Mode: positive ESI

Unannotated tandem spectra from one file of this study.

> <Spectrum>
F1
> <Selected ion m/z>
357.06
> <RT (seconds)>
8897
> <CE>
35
(241.19, 5%), (267.03, 7%)
(267.97, 5%), (269.09, 21%)
(282.99, 8%), (284.94, 12%)
(285.90, 13%), (286.95, 76%)
(292.87, 6%), (296.27, 5%)
(297.05, 10%), (312.83, 11%)
(314.78, 6%), (315.94, 16%)
(317.58, 4%), (328.95, 6%)
(333.77, 12%), (336.97, 5%)
(339.05, 41%), (340.97, 6%)
(347.99, 4%), (356.79, 100%)

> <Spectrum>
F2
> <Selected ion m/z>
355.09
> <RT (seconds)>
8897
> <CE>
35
(264.85, 3%), (267.08, 24%)
(268.90, 7%), (282.91, 4%)
(284.94, 100%), (310.31, 4%)
(310.95, 8%), (314.06, 4%)
(326.88, 4%), (328.84, 5%)
(330.64, 3%), (331.82, 11%)
(336.91, 10%), (339.11, 6%)
(344.72, 6%), (354.90, 24%)

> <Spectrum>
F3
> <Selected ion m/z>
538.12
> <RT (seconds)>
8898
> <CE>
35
(281.17, 34%), (282.07, 25%)
(283.13, 18%), (298.71, 46%)
(299.83, 40%), (300.79, 21%)
(416.12, 7%), (417.10, 6%)
(519.98, 100%), (520.92, 49%)

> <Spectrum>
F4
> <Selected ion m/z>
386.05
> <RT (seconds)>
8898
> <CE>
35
(251.83, 19%), (269.94, 24%)
(298.03, 16%), (310.24, 15%)
(313.18, 13%), (314.10, 12%)
(322.23, 12%), (325.27, 10%)
(326.03, 16%), (327.04, 25%)
(329.00, 36%), (341.99, 18%)
(342.92, 14%), (344.08, 14%)
(357.84, 11%), (362.04, 16%)
(362.77, 18%), (367.85, 66%)
(369.04, 14%), (376.23, 18%)
(377.00, 14%), (385.82, 100%)

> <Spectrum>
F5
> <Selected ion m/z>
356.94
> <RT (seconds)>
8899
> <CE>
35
(249.12, 11%), (264.84, 15%)
(267.01, 13%), (268.02, 23%)
(269.01, 34%), (284.97, 54%)
(286.01, 68%), (286.87, 86%)
(296.07, 10%), (296.95, 19%)
(299.28, 7%), (312.77, 10%)
(314.59, 9%), (315.88, 22%)
(332.90, 16%), (333.77, 18%)
(338.28, 18%), (338.98, 41%)
(339.98, 12%), (341.04, 8%)
(346.85, 8%), (356.77, 100%)

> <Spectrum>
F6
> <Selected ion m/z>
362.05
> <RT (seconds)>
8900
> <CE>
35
(245.08, 31%), (245.98, 37%)
(272.24, 23%), (273.99, 19%)
(285.97, 23%), (287.91, 76%)
(289.90, 61%), (301.98, 38%)
(304.05, 26%), (305.25, 26%)
(317.32, 56%), (317.97, 100%)
(318.99, 54%), (320.02, 29%)
(320.94, 52%), (333.93, 22%)
(335.74, 20%), (336.57, 24%)
(338.64, 32%), (343.99, 74%)
(352.50, 18%), (362.22, 25%)

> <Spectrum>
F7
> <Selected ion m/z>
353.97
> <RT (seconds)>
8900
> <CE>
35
(263.88, 25%), (277.71, 9%)
(279.72, 28%), (282.07, 13%)
(283.19, 36%), (292.03, 14%)
(293.92, 24%), (308.63, 11%)
(309.89, 34%), (310.79, 14%)
(312.06, 17%), (312.99, 26%)
(326.11, 11%), (329.07, 11%)
(330.07, 31%), (330.85, 53%)
(335.08, 19%), (336.00, 100%)
(338.77, 12%), (343.50, 13%)
(344.67, 20%), (353.63, 86%)

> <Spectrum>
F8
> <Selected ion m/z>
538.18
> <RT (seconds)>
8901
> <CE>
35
(281.08, 33%), (282.12, 35%)
(283.06, 19%), (298.24, 9%)
(298.88, 45%), (299.78, 39%)
(300.75, 25%), (416.02, 7%)
(417.07, 6%), (519.40, 10%)
(520.02, 100%), (521.00, 60%)

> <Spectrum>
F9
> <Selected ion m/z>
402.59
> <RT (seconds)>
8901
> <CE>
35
(268.01, 16%), (273.86, 30%)
(285.77, 41%), (293.90, 18%)
(310.06, 19%), (312.07, 19%)
(314.13, 19%), (329.09, 21%)
(330.03, 44%), (338.01, 16%)
(341.02, 20%), (342.01, 36%)
(358.07, 20%), (359.82, 29%)
(360.86, 81%), (361.91, 16%)
(378.74, 100%), (379.89, 25%)
(382.16, 18%), (383.94, 93%)
(384.98, 51%), (402.89, 43%)

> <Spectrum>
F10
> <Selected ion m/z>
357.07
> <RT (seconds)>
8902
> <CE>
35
(213.19, 4%), (229.06, 4%)
(269.16, 18%), (270.83, 9%)
(284.99, 21%), (285.93, 12%)
(286.99, 66%), (294.86, 6%)
(296.92, 11%), (301.15, 6%)
(312.97, 12%), (314.92, 4%)
(315.99, 21%), (329.13, 8%)
(331.38, 9%), (333.78, 18%)
(338.90, 36%), (341.22, 4%)
(344.50, 6%), (346.40, 5%)
(351.13, 5%), (356.79, 100%)

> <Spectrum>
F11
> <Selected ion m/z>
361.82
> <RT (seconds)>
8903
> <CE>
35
(233.08, 23%), (245.14, 43%)
(246.01, 23%), (272.87, 26%)
(285.09, 27%), (288.03, 51%)
(289.11, 26%), (289.96, 32%)
(291.00, 21%), (301.13, 19%)
(304.06, 23%), (316.88, 47%)
(317.96, 100%), (318.96, 42%)
(320.01, 49%), (335.47, 31%)
(336.56, 19%), (337.71, 63%)
(343.23, 48%), (343.94, 40%)
(349.59, 18%), (361.91, 50%)

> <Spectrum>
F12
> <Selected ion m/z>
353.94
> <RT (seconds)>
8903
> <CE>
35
(176.62, 7%), (264.05, 17%)
(279.95, 16%), (282.10, 14%)
(283.16, 21%), (292.01, 6%)
(294.03, 9%), (309.38, 11%)
(310.22, 9%), (311.38, 10%)
(312.30, 13%), (312.97, 18%)
(326.09, 21%), (329.00, 11%)
(329.83, 10%), (330.66, 39%)
(334.68, 14%), (335.95, 100%)
(343.89, 6%), (344.85, 15%)
(348.73, 8%), (353.86, 59%)

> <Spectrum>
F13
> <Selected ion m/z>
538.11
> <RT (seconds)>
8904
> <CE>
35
(281.11, 30%), (282.04, 25%)
(283.03, 15%), (298.72, 44%)
(299.88, 35%), (300.72, 20%)
(416.13, 6%), (417.16, 4%)
(519.96, 100%), (520.95, 50%)

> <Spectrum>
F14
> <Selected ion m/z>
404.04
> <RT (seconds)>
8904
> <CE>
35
(247.78, 41%), (287.15, 22%)
(313.91, 29%), (315.08, 49%)
(328.19, 22%), (330.03, 23%)
(331.20, 42%), (331.83, 27%)
(342.25, 21%), (344.13, 60%)
(359.57, 37%), (360.60, 29%)
(361.79, 35%), (362.85, 75%)
(375.64, 21%), (378.97, 21%)
(380.14, 21%), (380.79, 33%)
(385.44, 59%), (386.21, 56%)
(394.47, 35%), (403.72, 100%)

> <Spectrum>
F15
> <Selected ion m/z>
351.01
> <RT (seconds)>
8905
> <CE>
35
(233.00, 11%), (258.88, 11%)
(260.88, 12%), (263.92, 15%)
(273.02, 20%), (274.94, 72%)
(276.96, 18%), (290.94, 19%)
(293.18, 17%), (306.89, 45%)
(307.87, 20%), (308.81, 19%)
(310.13, 67%), (322.63, 37%)
(325.60, 15%), (326.92, 18%)
(327.83, 100%), (330.39, 15%)
(333.02, 63%), (339.07, 12%)
(340.52, 11%), (350.70, 74%)

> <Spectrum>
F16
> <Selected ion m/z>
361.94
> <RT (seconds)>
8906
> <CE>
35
(221.49, 16%), (244.10, 15%)
(287.24, 20%), (288.12, 32%)
(289.11, 27%), (289.93, 31%)
(290.98, 27%), (302.02, 28%)
(304.12, 25%), (316.91, 38%)
(317.84, 100%), (318.80, 47%)
(319.87, 32%), (320.90, 24%)
(333.85, 23%), (335.10, 24%)
(335.88, 19%), (338.79, 23%)
(343.10, 27%), (344.02, 62%)
(349.75, 19%), (361.92, 67%)

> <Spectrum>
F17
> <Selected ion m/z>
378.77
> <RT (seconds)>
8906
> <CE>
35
(247.99, 11%), (248.75, 9%)
(265.76, 23%), (266.93, 25%)
(290.80, 10%), (302.18, 17%)
(304.02, 15%), (304.88, 13%)
(306.30, 11%), (321.94, 100%)
(323.04, 66%), (333.55, 9%)
(334.33, 20%), (335.08, 19%)
(337.09, 11%), (350.82, 14%)
(354.69, 12%), (355.83, 21%)
(360.11, 21%), (360.91, 16%)
(369.91, 12%), (378.70, 31%)

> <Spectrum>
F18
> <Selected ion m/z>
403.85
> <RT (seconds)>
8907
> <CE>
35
(247.86, 30%), (275.07, 24%)
(288.07, 34%), (315.07, 34%)
(328.89, 34%), (330.22, 55%)
(330.93, 31%), (331.99, 53%)
(342.71, 25%), (344.63, 22%)
(358.15, 31%), (359.72, 39%)
(361.79, 100%), (362.91, 71%)
(378.82, 39%), (379.76, 78%)
(380.71, 84%), (385.12, 79%)
(385.91, 88%), (386.76, 22%)
(388.30, 22%), (403.96, 73%)

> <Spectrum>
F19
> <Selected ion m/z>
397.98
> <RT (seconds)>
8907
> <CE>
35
(240.27, 9%), (254.03, 8%)
(278.22, 9%), (279.10, 21%)
(308.11, 8%), (310.10, 46%)
(321.63, 27%), (322.90, 30%)
(323.81, 8%), (324.85, 9%)
(338.27, 15%), (339.83, 17%)
(340.79, 48%), (356.17, 100%)
(373.21, 11%), (373.89, 48%)
(374.75, 10%), (379.22, 13%)
(379.96, 39%), (383.17, 45%)
(387.86, 9%), (398.05, 27%)

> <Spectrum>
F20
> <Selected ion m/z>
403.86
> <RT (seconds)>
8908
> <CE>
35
(247.94, 24%), (269.65, 23%)
(274.99, 23%), (287.70, 25%)
(314.02, 19%), (314.87, 29%)
(329.01, 21%), (330.14, 33%)
(332.08, 40%), (342.90, 20%)
(358.19, 32%), (359.71, 23%)
(360.82, 19%), (361.88, 56%)
(362.91, 47%), (379.05, 43%)
(379.82, 57%), (380.71, 50%)
(385.05, 66%), (386.09, 100%)
(394.86, 20%), (403.60, 86%)

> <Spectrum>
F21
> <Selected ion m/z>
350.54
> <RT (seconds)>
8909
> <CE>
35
(245.84, 13%), (260.03, 21%)
(273.01, 23%), (274.08, 19%)
(275.04, 29%), (275.97, 26%)
(278.97, 19%), (288.03, 15%)
(289.96, 35%), (291.06, 15%)
(291.99, 19%), (294.06, 14%)
(305.86, 40%), (306.87, 28%)
(308.99, 50%), (322.17, 14%)
(322.98, 15%), (326.68, 100%)
(327.90, 39%), (332.08, 61%)
(333.10, 24%), (339.16, 14%)

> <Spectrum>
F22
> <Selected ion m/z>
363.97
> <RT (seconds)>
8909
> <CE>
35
(243.85, 16%), (246.83, 29%)
(273.96, 16%), (278.37, 17%)
(287.68, 14%), (289.85, 28%)
(291.78, 14%), (303.32, 17%)
(304.08, 15%), (306.08, 24%)
(306.92, 15%), (307.83, 16%)
(318.73, 51%), (319.93, 100%)
(321.02, 18%), (322.03, 14%)
(335.91, 19%), (339.91, 21%)
(340.79, 17%), (345.23, 15%)
(346.06, 34%), (363.73, 56%)

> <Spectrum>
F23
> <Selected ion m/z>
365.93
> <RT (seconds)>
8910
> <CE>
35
(245.15, 21%), (249.16, 17%)
(276.02, 29%), (277.85, 17%)
(291.98, 58%), (294.00, 20%)
(305.04, 29%), (306.00, 29%)
(307.16, 26%), (308.08, 19%)
(321.10, 27%), (321.76, 30%)
(322.97, 28%), (324.01, 30%)
(325.00, 17%), (338.14, 18%)
(339.83, 19%), (342.26, 34%)
(342.95, 19%), (347.19, 24%)
(348.10, 100%), (365.87, 66%)

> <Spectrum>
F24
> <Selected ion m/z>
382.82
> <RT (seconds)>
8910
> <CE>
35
(148.91, 13%), (177.04, 14%)
(255.88, 13%), (291.92, 24%)
(293.18, 39%), (306.12, 14%)
(308.36, 12%), (322.14, 16%)
(323.02, 13%), (326.13, 15%)
(327.12, 17%), (338.48, 18%)
(341.01, 35%), (341.99, 19%)
(354.97, 14%), (356.72, 32%)
(359.11, 39%), (359.88, 26%)
(364.08, 53%), (365.08, 23%)
(372.99, 12%), (382.65, 100%)

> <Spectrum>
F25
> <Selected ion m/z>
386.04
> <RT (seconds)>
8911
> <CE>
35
(252.01, 13%), (270.03, 24%)
(271.75, 10%), (272.98, 9%)
(279.87, 12%), (298.15, 21%)
(310.17, 17%), (311.53, 11%)
(314.02, 10%), (315.78, 9%)
(322.12, 11%), (326.06, 15%)
(327.13, 13%), (329.13, 27%)
(342.08, 30%), (343.10, 12%)
(344.97, 15%), (360.76, 23%)
(362.75, 27%), (367.94, 64%)
(376.48, 20%), (385.81, 100%)

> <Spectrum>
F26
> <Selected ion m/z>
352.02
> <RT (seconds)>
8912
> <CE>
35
(275.92, 10%), (277.43, 14%)
(279.91, 12%), (282.13, 100%)
(290.11, 9%), (291.96, 34%)
(305.86, 8%), (307.07, 11%)
(307.87, 26%), (308.92, 15%)
(309.91, 19%), (311.04, 16%)
(323.90, 32%), (326.96, 11%)
(328.20, 11%), (328.81, 28%)
(333.31, 19%), (334.08, 90%)
(336.76, 18%), (339.78, 9%)
(346.79, 8%), (351.73, 66%)

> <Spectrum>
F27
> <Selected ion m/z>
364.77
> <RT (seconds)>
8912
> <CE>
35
(248.03, 32%), (274.09, 26%)
(274.96, 32%), (286.99, 21%)
(288.96, 26%), (292.02, 30%)
(292.96, 24%), (293.95, 23%)
(304.11, 45%), (304.98, 26%)
(306.13, 75%), (308.02, 21%)
(319.46, 45%), (320.09, 100%)
(320.81, 70%), (321.95, 32%)
(323.05, 32%), (340.87, 58%)
(341.86, 39%), (345.93, 50%)
(346.95, 88%), (365.00, 70%)

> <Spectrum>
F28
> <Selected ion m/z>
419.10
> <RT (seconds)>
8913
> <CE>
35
(191.13, 18%), (275.01, 20%)
(290.02, 17%), (312.78, 31%)
(328.70, 29%), (329.90, 43%)
(330.84, 33%), (345.04, 35%)
(346.06, 26%), (347.13, 29%)
(348.07, 25%), (358.54, 47%)
(361.08, 17%), (374.32, 29%)
(375.13, 40%), (375.86, 49%)
(378.03, 80%), (391.05, 19%)
(393.70, 17%), (395.61, 100%)
(400.70, 93%), (410.11, 22%)

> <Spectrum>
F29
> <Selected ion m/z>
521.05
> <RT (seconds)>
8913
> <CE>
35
(280.99, 38%), (282.06, 40%)
(282.98, 12%), (298.18, 11%)
(298.85, 56%), (299.83, 62%)
(300.81, 20%), (359.60, 3%)
(416.23, 6%), (502.14, 4%)
(502.92, 6%), (504.10, 100%)
(505.09, 42%)

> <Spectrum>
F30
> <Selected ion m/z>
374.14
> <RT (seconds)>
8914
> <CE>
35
(242.13, 11%), (246.00, 17%)
(254.01, 12%), (258.08, 14%)
(283.98, 14%), (285.84, 14%)
(301.92, 28%), (303.93, 13%)
(313.98, 14%), (317.95, 11%)
(328.88, 24%), (330.01, 23%)
(332.03, 19%), (333.00, 40%)
(350.11, 20%), (350.81, 92%)
(355.54, 28%), (356.15, 50%)
(357.38, 15%), (357.99, 100%)
(364.64, 10%), (373.90, 85%)

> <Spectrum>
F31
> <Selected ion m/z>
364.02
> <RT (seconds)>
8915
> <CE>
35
(246.50, 16%), (247.17, 15%)
(261.06, 14%), (273.93, 24%)
(276.98, 12%), (287.03, 13%)
(289.97, 24%), (291.99, 19%)
(293.90, 16%), (304.03, 14%)
(305.23, 13%), (306.18, 28%)
(307.49, 21%), (318.76, 32%)
(319.81, 100%), (320.97, 23%)
(321.89, 20%), (323.03, 30%)
(335.96, 29%), (340.90, 29%)
(346.05, 53%), (363.90, 75%)

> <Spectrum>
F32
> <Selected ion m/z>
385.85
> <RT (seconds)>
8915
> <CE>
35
(273.05, 12%), (295.16, 14%)
(298.16, 20%), (309.22, 17%)
(311.91, 21%), (312.97, 12%)
(313.79, 11%), (325.16, 17%)
(326.11, 17%), (327.26, 14%)
(329.08, 20%), (340.05, 20%)
(340.82, 10%), (342.05, 31%)
(344.11, 30%), (344.98, 17%)
(361.94, 35%), (362.81, 11%)
(367.13, 44%), (368.03, 36%)
(374.84, 16%), (385.83, 100%)

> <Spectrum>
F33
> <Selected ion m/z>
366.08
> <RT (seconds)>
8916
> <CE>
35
(249.71, 11%), (275.86, 29%)
(277.04, 15%), (277.89, 16%)
(292.05, 27%), (293.33, 15%)
(294.03, 22%), (295.54, 19%)
(302.15, 15%), (304.93, 11%)
(306.02, 15%), (307.52, 24%)
(321.94, 35%), (322.98, 32%)
(325.04, 18%), (337.69, 14%)
(338.73, 12%), (339.94, 25%)
(342.35, 29%), (347.91, 100%)
(356.75, 14%), (365.88, 99%)

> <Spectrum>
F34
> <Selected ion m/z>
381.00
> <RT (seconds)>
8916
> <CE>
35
(235.11, 18%), (247.08, 11%)
(254.22, 11%), (260.92, 11%)
(275.06, 13%), (291.08, 46%)
(306.92, 13%), (308.86, 10%)
(319.19, 11%), (320.99, 18%)
(322.88, 13%), (323.82, 22%)
(325.01, 33%), (337.01, 11%)
(339.10, 18%), (339.98, 17%)
(352.78, 34%), (356.91, 11%)
(357.85, 30%), (362.44, 28%)
(363.14, 45%), (380.87, 100%)

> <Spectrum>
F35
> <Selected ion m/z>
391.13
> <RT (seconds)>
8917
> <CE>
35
(148.85, 100%), (166.94, 26%)
(260.34, 13%), (273.89, 3%)
(279.01, 26%), (316.84, 3%)
(317.96, 6%), (318.96, 5%)
(331.04, 7%), (346.97, 6%)
(347.92, 4%), (349.96, 10%)
(362.75, 5%), (367.70, 16%)
(373.14, 13%), (385.33, 3%)
(390.85, 26%)

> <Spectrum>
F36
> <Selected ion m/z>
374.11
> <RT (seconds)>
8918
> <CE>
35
(260.86, 15%), (267.97, 11%)
(282.05, 10%), (285.96, 22%)
(298.20, 11%), (300.00, 12%)
(301.39, 14%), (302.06, 27%)
(303.06, 19%), (303.90, 12%)
(314.00, 16%), (318.21, 13%)
(328.87, 28%), (330.01, 15%)
(331.82, 18%), (332.97, 42%)
(345.92, 12%), (350.76, 100%)
(355.95, 43%), (357.23, 20%)
(358.08, 85%), (373.78, 98%)

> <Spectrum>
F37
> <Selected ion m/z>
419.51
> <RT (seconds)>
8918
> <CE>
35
(126.78, 21%), (148.89, 22%)
(274.73, 100%), (292.62, 27%)
(293.27, 30%), (301.03, 13%)
(329.07, 13%), (329.91, 26%)
(330.95, 18%), (344.69, 14%)
(347.92, 14%), (359.03, 18%)
(375.67, 37%), (376.83, 25%)
(378.04, 50%), (390.91, 27%)
(391.91, 20%), (395.10, 28%)
(395.80, 99%), (401.03, 63%)
(402.03, 22%), (410.61, 17%)

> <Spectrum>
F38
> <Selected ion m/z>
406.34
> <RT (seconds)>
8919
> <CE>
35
(315.76, 60%), (316.79, 100%)
(318.07, 19%), (330.17, 32%)
(333.80, 38%), (334.65, 67%)
(342.09, 18%), (345.46, 30%)
(346.16, 41%), (347.92, 22%)
(361.29, 22%), (362.00, 30%)
(363.09, 22%), (363.96, 62%)
(364.89, 55%), (378.04, 16%)
(378.86, 20%), (382.61, 59%)
(383.87, 20%), (388.06, 85%)
(389.14, 19%), (406.64, 27%)

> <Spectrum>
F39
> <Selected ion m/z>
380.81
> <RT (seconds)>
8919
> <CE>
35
(253.98, 17%), (262.99, 17%)
(273.82, 17%), (290.03, 17%)
(291.15, 40%), (308.95, 20%)
(320.06, 17%), (322.15, 20%)
(323.43, 37%), (324.30, 20%)
(325.16, 21%), (336.16, 31%)
(336.88, 31%), (337.93, 29%)
(339.04, 33%), (352.43, 23%)
(354.59, 19%), (357.03, 24%)
(357.88, 31%), (362.03, 59%)
(363.05, 48%), (380.92, 100%)

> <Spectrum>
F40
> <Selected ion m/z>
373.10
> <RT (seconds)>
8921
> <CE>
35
(128.98, 6%), (146.75, 6%)
(187.08, 4%), (241.25, 3%)
(255.05, 3%), (258.93, 7%)
(260.07, 7%), (302.04, 3%)
(313.02, 3%), (331.93, 6%)
(349.80, 4%), (354.98, 10%)
(356.02, 3%), (357.06, 100%)
(361.19, 3%), (372.85, 15%)

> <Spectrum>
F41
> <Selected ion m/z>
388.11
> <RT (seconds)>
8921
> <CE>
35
(260.09, 15%), (271.98, 14%)
(302.69, 13%), (303.88, 15%)
(313.74, 20%), (316.07, 74%)
(328.01, 48%), (328.95, 20%)
(330.18, 18%), (343.81, 65%)
(345.86, 21%), (346.90, 32%)
(362.69, 15%), (363.60, 12%)
(364.79, 71%), (366.17, 16%)
(369.47, 38%), (370.08, 59%)
(371.25, 30%), (376.23, 15%)
(378.77, 17%), (387.92, 100%)

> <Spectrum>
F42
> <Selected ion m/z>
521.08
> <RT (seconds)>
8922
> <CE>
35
(281.09, 47%), (282.03, 38%)
(283.09, 23%), (298.62, 72%)
(299.85, 76%), (300.78, 25%)
(416.17, 5%), (417.14, 4%)
(502.88, 11%), (504.02, 100%)
(505.11, 70%), (520.69, 5%)

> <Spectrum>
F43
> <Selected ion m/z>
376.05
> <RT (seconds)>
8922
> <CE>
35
(246.88, 26%), (248.00, 14%)
(264.60, 15%), (301.75, 24%)
(303.96, 23%), (311.88, 14%)
(316.08, 23%), (317.12, 16%)
(318.26, 16%), (330.93, 16%)
(331.85, 66%), (332.94, 15%)
(333.78, 15%), (334.90, 30%)
(348.03, 27%), (352.62, 32%)
(357.40, 19%), (358.00, 63%)
(363.75, 14%), (366.74, 16%)
(369.48, 15%), (375.65, 100%)

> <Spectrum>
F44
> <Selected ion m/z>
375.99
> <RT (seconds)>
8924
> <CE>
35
(246.79, 23%), (248.04, 19%)
(287.34, 19%), (288.10, 19%)
(299.90, 16%), (302.04, 16%)
(302.95, 23%), (304.03, 41%)
(312.05, 32%), (316.01, 53%)
(318.01, 19%), (330.09, 18%)
(331.03, 26%), (331.97, 55%)
(333.10, 38%), (334.14, 49%)
(348.02, 28%), (352.73, 38%)
(357.35, 19%), (358.01, 91%)
(363.69, 17%), (375.74, 100%)

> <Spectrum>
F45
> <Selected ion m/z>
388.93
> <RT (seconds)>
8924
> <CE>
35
(255.06, 27%), (261.00, 32%)
(262.12, 22%), (271.10, 42%)
(272.12, 30%), (315.35, 23%)
(316.03, 52%), (316.98, 34%)
(317.84, 30%), (328.08, 42%)
(328.98, 25%), (330.20, 28%)
(343.99, 41%), (345.93, 56%)
(346.94, 27%), (347.87, 50%)
(360.81, 21%), (364.84, 27%)
(365.83, 49%), (370.26, 86%)
(371.09, 78%), (388.79, 100%)

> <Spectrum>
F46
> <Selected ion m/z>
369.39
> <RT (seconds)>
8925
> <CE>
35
(280.94, 37%), (282.01, 31%)
(295.17, 16%), (296.67, 21%)
(297.87, 24%), (298.87, 49%)
(309.17, 24%), (310.20, 40%)
(312.96, 18%), (324.95, 22%)
(325.84, 13%), (327.10, 80%)
(328.16, 79%), (340.91, 27%)
(342.05, 22%), (344.91, 24%)
(345.92, 100%), (350.97, 80%)
(352.09, 18%), (354.97, 18%)
(363.51, 32%), (369.73, 38%)

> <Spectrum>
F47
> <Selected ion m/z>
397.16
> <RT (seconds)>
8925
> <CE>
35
(278.98, 24%), (295.15, 9%)
(310.14, 49%), (318.88, 18%)
(320.92, 92%), (321.84, 24%)
(322.98, 57%), (324.95, 9%)
(337.07, 12%), (338.22, 14%)
(340.05, 14%), (341.05, 57%)
(352.88, 24%), (355.09, 20%)
(356.02, 100%), (369.02, 13%)
(373.77, 57%), (378.09, 12%)
(379.17, 34%), (386.75, 10%)
(391.09, 12%), (396.93, 45%)

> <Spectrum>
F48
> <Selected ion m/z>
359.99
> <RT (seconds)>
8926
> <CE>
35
(244.03, 21%), (245.20, 15%)
(247.18, 17%), (285.10, 14%)
(286.04, 31%), (287.16, 17%)
(287.96, 34%), (288.93, 20%)
(290.03, 16%), (298.38, 14%)
(302.00, 15%), (303.68, 22%)
(315.01, 17%), (315.96, 64%)
(317.96, 24%), (318.95, 50%)
(331.90, 17%), (333.68, 19%)
(335.82, 23%), (336.70, 66%)
(341.81, 86%), (359.80, 100%)

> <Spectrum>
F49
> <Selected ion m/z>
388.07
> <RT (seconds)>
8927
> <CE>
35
(253.22, 17%), (254.02, 15%)
(270.97, 32%), (300.16, 27%)
(302.29, 14%), (311.98, 15%)
(314.05, 26%), (315.01, 17%)
(316.08, 39%), (317.16, 18%)
(328.10, 29%), (330.05, 19%)
(342.01, 19%), (343.97, 24%)
(345.07, 31%), (345.99, 39%)
(346.95, 38%), (364.41, 55%)
(365.04, 31%), (369.94, 100%)
(371.16, 38%), (387.83, 89%)

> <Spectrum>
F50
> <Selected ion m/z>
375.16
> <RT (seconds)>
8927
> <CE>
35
(246.89, 31%), (256.82, 19%)
(264.70, 18%), (285.10, 23%)
(299.04, 23%), (301.08, 29%)
(302.78, 29%), (313.11, 17%)
(314.93, 18%), (316.15, 31%)
(316.98, 17%), (330.96, 22%)
(332.07, 25%), (332.89, 20%)
(333.95, 53%), (346.87, 21%)
(348.78, 16%), (350.72, 17%)
(351.72, 96%), (357.02, 66%)
(358.03, 18%), (359.22, 100%)

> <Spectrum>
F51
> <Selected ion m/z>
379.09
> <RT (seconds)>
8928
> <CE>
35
(246.12, 7%), (248.90, 13%)
(265.88, 6%), (267.02, 26%)
(288.87, 7%), (291.85, 6%)
(306.94, 8%), (307.83, 12%)
(316.91, 9%), (318.13, 6%)
(318.96, 11%), (322.90, 100%)
(332.63, 6%), (334.09, 6%)
(335.00, 27%), (335.96, 15%)
(336.88, 10%), (338.09, 18%)
(350.78, 11%), (355.71, 26%)
(361.07, 16%), (378.74, 26%)

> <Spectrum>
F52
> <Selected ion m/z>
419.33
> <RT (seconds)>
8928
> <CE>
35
(149.01, 22%), (274.80, 61%)
(293.02, 29%), (301.01, 17%)
(328.91, 22%), (329.81, 37%)
(330.91, 13%), (345.10, 14%)
(346.26, 33%), (347.22, 33%)
(348.77, 13%), (359.17, 28%)
(361.98, 15%), (374.97, 33%)
(376.33, 26%), (378.03, 56%)
(392.77, 14%), (393.64, 18%)
(395.56, 77%), (400.90, 100%)
(404.42, 18%), (413.64, 28%)

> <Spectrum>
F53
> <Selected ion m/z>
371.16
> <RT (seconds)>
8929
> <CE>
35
(258.99, 4%), (352.80, 3%)
(355.02, 100%), (370.77, 5%)

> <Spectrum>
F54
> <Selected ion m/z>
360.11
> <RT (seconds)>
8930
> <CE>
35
(235.80, 12%), (270.09, 13%)
(271.05, 11%), (272.04, 12%)
(283.46, 12%), (284.21, 13%)
(285.81, 41%), (287.27, 14%)
(287.98, 19%), (289.10, 18%)
(289.82, 12%), (299.84, 31%)
(315.92, 51%), (317.08, 16%)
(317.84, 19%), (318.95, 39%)
(331.96, 17%), (333.50, 13%)
(334.74, 15%), (336.81, 78%)
(341.79, 48%), (359.77, 100%)

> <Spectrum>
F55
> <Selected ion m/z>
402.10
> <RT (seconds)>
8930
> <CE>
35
(274.01, 17%), (286.03, 30%)
(295.34, 16%), (310.23, 13%)
(312.12, 19%), (314.12, 16%)
(327.39, 18%), (328.24, 17%)
(329.25, 18%), (329.98, 30%)
(337.81, 23%), (341.15, 20%)
(342.01, 35%), (344.14, 15%)
(358.03, 26%), (359.42, 15%)
(360.36, 44%), (361.10, 49%)
(378.80, 100%), (383.89, 62%)
(392.30, 13%), (392.94, 15%)

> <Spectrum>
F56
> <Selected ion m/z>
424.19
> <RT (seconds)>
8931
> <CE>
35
(148.97, 19%), (277.77, 62%)
(278.76, 14%), (294.05, 8%)
(305.99, 16%), (312.01, 10%)
(333.94, 31%), (334.95, 32%)
(339.81, 100%), (351.08, 8%)
(351.92, 11%), (352.68, 16%)
(364.07, 23%), (368.06, 34%)
(379.95, 16%), (381.07, 23%)
(382.29, 14%), (383.10, 19%)
(396.89, 9%), (400.81, 14%)
(405.94, 33%), (414.83, 10%)

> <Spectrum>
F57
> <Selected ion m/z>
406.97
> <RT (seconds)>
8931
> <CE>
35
(316.10, 15%), (316.90, 39%)
(317.86, 100%), (333.01, 15%)
(334.11, 13%), (335.03, 32%)
(335.91, 19%), (346.01, 15%)
(346.98, 12%), (348.17, 14%)
(350.96, 20%), (361.99, 13%)
(362.90, 33%), (363.94, 22%)
(365.86, 22%), (378.65, 19%)
(380.91, 13%), (383.83, 35%)
(388.13, 18%), (388.88, 41%)
(398.13, 13%), (406.88, 73%)

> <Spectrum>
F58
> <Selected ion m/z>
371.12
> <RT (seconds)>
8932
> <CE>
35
(259.12, 3%), (355.09, 100%)
(370.82, 7%)

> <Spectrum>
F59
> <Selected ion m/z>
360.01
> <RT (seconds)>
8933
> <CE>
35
(215.91, 12%), (244.04, 23%)
(247.25, 12%), (269.90, 22%)
(272.02, 13%), (284.42, 12%)
(286.01, 28%), (287.97, 27%)
(289.10, 13%), (290.11, 14%)
(300.12, 40%), (302.07, 23%)
(303.75, 23%), (313.67, 13%)
(315.79, 64%), (316.88, 18%)
(318.88, 32%), (331.84, 12%)
(336.79, 53%), (341.55, 28%)
(342.16, 57%), (359.75, 100%)

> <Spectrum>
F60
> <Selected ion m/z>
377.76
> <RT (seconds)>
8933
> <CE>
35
(247.99, 18%), (265.99, 38%)
(301.13, 31%), (303.20, 19%)
(306.97, 13%), (317.92, 19%)
(319.20, 13%), (320.32, 16%)
(321.08, 14%), (322.00, 100%)
(332.38, 23%), (333.41, 39%)
(334.12, 36%), (335.04, 13%)
(336.01, 24%), (348.99, 15%)
(353.74, 46%), (354.94, 14%)
(359.11, 38%), (360.14, 23%)
(365.96, 13%), (377.90, 29%)

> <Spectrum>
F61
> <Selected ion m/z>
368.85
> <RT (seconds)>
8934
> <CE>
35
(176.94, 24%), (250.11, 17%)
(277.98, 15%), (281.18, 17%)
(298.07, 14%), (298.94, 23%)
(310.20, 24%), (311.86, 16%)
(324.18, 22%), (324.89, 35%)
(325.70, 18%), (327.00, 75%)
(327.83, 27%), (340.96, 25%)
(344.91, 54%), (346.10, 37%)
(350.10, 24%), (350.89, 76%)
(358.23, 17%), (358.86, 15%)
(359.69, 16%), (368.99, 100%)

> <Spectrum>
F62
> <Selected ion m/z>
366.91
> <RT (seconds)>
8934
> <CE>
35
(246.99, 20%), (249.89, 13%)
(276.98, 15%), (281.28, 17%)
(288.17, 15%), (294.83, 38%)
(296.90, 18%), (297.83, 21%)
(306.93, 20%), (308.35, 27%)
(310.28, 19%), (322.23, 44%)
(324.00, 25%), (325.02, 20%)
(325.91, 37%), (338.91, 45%)
(340.20, 22%), (343.80, 44%)
(348.19, 45%), (349.16, 98%)
(357.43, 35%), (366.93, 100%)

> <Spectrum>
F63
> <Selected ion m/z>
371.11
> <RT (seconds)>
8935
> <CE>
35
(128.88, 3%), (258.92, 3%)
(352.96, 5%), (354.98, 100%)
(370.74, 9%)
